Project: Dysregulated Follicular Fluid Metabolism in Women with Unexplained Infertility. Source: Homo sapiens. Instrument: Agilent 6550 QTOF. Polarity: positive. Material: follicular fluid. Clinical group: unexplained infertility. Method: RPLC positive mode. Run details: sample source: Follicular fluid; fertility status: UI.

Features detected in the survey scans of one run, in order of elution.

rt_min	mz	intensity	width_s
20.55	198.119	4.2e2	19
20.55	102.126	3.8e2	23
20.55	165.124	3.8e2	38
20.55	312.769	3.5e2	28
20.55	199.974	2.9e2	20
20.59	144.994	1.0e3	56
20.59	206.098	5.1e2	101
20.59	103.954	5.0e2	18
20.59	484.628	4.0e2	142
20.59	259.112	3.6e2	20
20.59	225.180	3.2e2	25
20.66	159.065	7.6e2	24
20.66	174.072	6.9e2	27
20.66	156.576	6.4e2	54
20.66	129.099	5.1e2	113
20.66	142.980	4.4e2	14
20.66	133.083	4.0e2	13
20.66	190.122	3.6e2	22
20.66	184.983	3.6e2	9
20.71	146.059	1.7e3	53
20.71	175.087	6.1e2	90
20.71	194.856	4.0e2	12
20.71	312.321	3.8e2	20
20.71	196.860	2.7e2	14
20.72	235.071	7.4e2	172
20.72	420.653	4.1e2	21
20.72	223.128	3.9e2	58
20.72	177.124	3.4e2	23
20.74	199.089	7.8e2	14
20.74	145.098	5.7e2	96
20.74	211.082	4.2e2	9
20.74	100.954	4.1e2	33
20.74	251.087	3.9e2	87
20.74	256.817	3.8e2	17
20.74	310.306	3.3e2	7
20.76	166.084	5.3e2	75
20.76	117.068	5.2e2	25
20.76	312.752	2.7e2	22
20.77	239.027	8.3e2	22
20.77	166.048	5.8e2	136
20.77	231.081	5.7e2	40
20.77	155.071	5.4e2	12
20.77	173.125	5.2e2	26
20.77	140.990	5.2e2	21
20.77	179.139	4.9e2	75
20.77	146.025	4.1e2	9
20.77	219.020	3.8e2	19
20.77	255.227	3.0e2	15
20.85	172.014	1.5e3	34
20.85	313.211	4.4e2	14
20.85	225.145	3.7e2	36
20.85	542.586	3.4e2	59
20.85	249.108	2.9e2	9
20.86	120.052	9.9e2	25
20.86	136.038	7.2e2	25
20.86	171.059	6.7e2	13
20.86	150.981	6.0e2	12
20.86	101.024	4.9e2	34
20.86	243.103	4.6e2	30
20.86	212.068	4.1e2	11
20.86	214.072	4.0e2	17
20.86	102.126	3.8e2	17
20.86	161.129	3.1e2	12
20.88	155.036	9.8e2	23
20.88	281.090	5.0e2	35
20.88	370.711	3.9e2	13
20.88	103.954	3.5e2	13
20.90	144.979	7.9e2	39
20.90	252.104	5.4e2	25
20.90	157.971	4.7e2	34
20.90	362.859	3.7e2	80
20.91	215.086	1.0e3	106
20.91	252.797	4.7e2	27
20.91	134.068	4.6e2	10
20.91	178.105	4.0e2	20
20.91	234.076	3.2e2	14
20.93	120.049	1.2e3	60
20.93	154.046	7.7e2	85
20.93	150.054	5.0e2	13
20.93	261.127	4.2e2	39
20.93	161.093	3.9e2	14
20.93	157.095	3.5e2	15
20.93	418.657	3.5e2	61
20.93	357.056	3.1e2	26
20.93	235.128	2.5e2	28
20.95	147.052	1.7e3	325
20.95	200.090	7.8e2	63
20.95	227.073	6.2e2	70
20.95	241.952	5.6e2	34
20.95	229.062	5.3e2	58
20.95	215.016	4.9e2	12
20.95	280.260	4.7e2	28
20.95	255.103	4.5e2	44
20.95	340.351	4.1e2	48
20.95	111.007	3.8e2	13
20.99	153.065	9.0e2	14
20.99	114.053	7.7e2	12
20.99	211.086	4.3e2	14
20.99	142.084	4.2e2	26
20.99	132.118	3.9e2	24
20.99	122.023	3.6e2	19
20.99	238.099	2.9e2	13
21.06	203.046	7.7e2	22
21.06	136.020	3.5e2	25
21.06	476.614	3.4e2	30
21.10	189.032	1.2e3	83
21.10	147.981	6.3e2	35
21.10	186.019	5.3e2	12
21.10	182.077	3.9e2	50
21.12	183.911	4.5e2	26
21.12	136.928	3.8e2	21
21.13	189.017	1.2e3	26
21.13	241.045	6.0e2	21
21.13	160.093	4.3e2	9
21.13	300.827	4.2e2	19
21.13	275.005	4.2e2	22
21.13	227.013	3.7e2	22
21.13	219.020	3.5e2	14
21.13	219.113	3.3e2	24
21.13	197.150	2.9e2	12
21.15	155.068	6.0e2	93
21.15	249.978	4.0e2	57
21.15	120.029	3.9e2	22
21.17	312.771	4.8e2	24
21.17	101.022	4.8e2	9
21.17	184.985	4.4e2	26
21.17	157.131	4.1e2	20
21.17	103.053	3.7e2	21
21.17	211.129	3.7e2	10
21.17	194.856	3.6e2	13
21.17	135.011	3.5e2	20
21.17	273.091	2.7e2	10
21.17	280.905	2.6e2	19
21.22	122.046	8.5e2	29
21.22	252.797	4.1e2	16
21.22	170.990	4.1e2	19
21.26	129.100	5.3e2	87
21.26	190.045	4.7e2	21
21.26	135.966	4.5e2	46
21.26	268.100	4.5e2	179
21.26	345.020	3.6e2	13
21.28	146.079	9.8e2	22
21.28	258.925	5.1e2	95
21.28	103.953	4.5e2	20
21.28	128.960	4.3e2	64
21.28	134.065	4.2e2	12
21.28	208.981	4.1e2	14
21.28	223.091	4.0e2	10
21.28	205.060	4.0e2	22
21.28	177.124	3.5e2	34
21.28	231.021	3.4e2	19
21.28	352.955	3.2e2	23
21.29	120.087	1.1e3	56
21.29	239.027	7.8e2	25
21.29	156.008	5.0e2	54
21.29	334.944	4.5e2	113
21.29	237.059	3.9e2	12
21.29	182.073	3.8e2	18
21.29	241.952	3.6e2	44
21.29	103.036	3.4e2	21
21.29	196.858	2.6e2	8
21.31	137.065	3.0e3	298
21.31	170.019	4.2e2	34
21.31	297.996	3.2e2	29
21.31	478.612	3.2e2	34
21.33	150.088	6.3e2	43
21.33	213.071	5.4e2	15
21.33	203.045	5.4e2	12
21.33	111.008	4.5e2	27
21.33	540.589	4.4e2	33
21.33	185.023	4.3e2	15
21.33	132.065	3.9e2	6
21.33	100.954	3.3e2	14
21.33	143.957	3.3e2	19
21.34	188.063	6.7e2	39
21.34	114.053	6.3e2	12
21.34	117.069	5.4e2	13
21.34	229.065	4.9e2	32
21.34	254.819	4.8e2	19
21.34	282.080	4.6e2	21
21.34	275.977	4.0e2	13
21.34	102.011	3.7e2	21
21.34	334.906	3.6e2	46
21.34	132.899	3.6e2	14
21.34	258.965	2.8e2	13
21.34	244.865	2.7e2	18
21.36	189.064	5.9e2	13
21.36	199.089	5.9e2	32
21.36	237.063	4.3e2	19
21.43	253.009	5.2e2	15
21.43	199.045	4.9e2	18
21.43	127.110	4.9e2	16
21.43	286.931	3.4e2	14
21.43	149.130	3.4e2	27
21.43	216.023	3.2e2	11
21.43	192.060	3.0e2	12
21.46	136.038	7.4e2	12
21.46	198.120	4.4e2	51
21.46	225.061	3.6e2	15
21.46	292.944	3.2e2	14
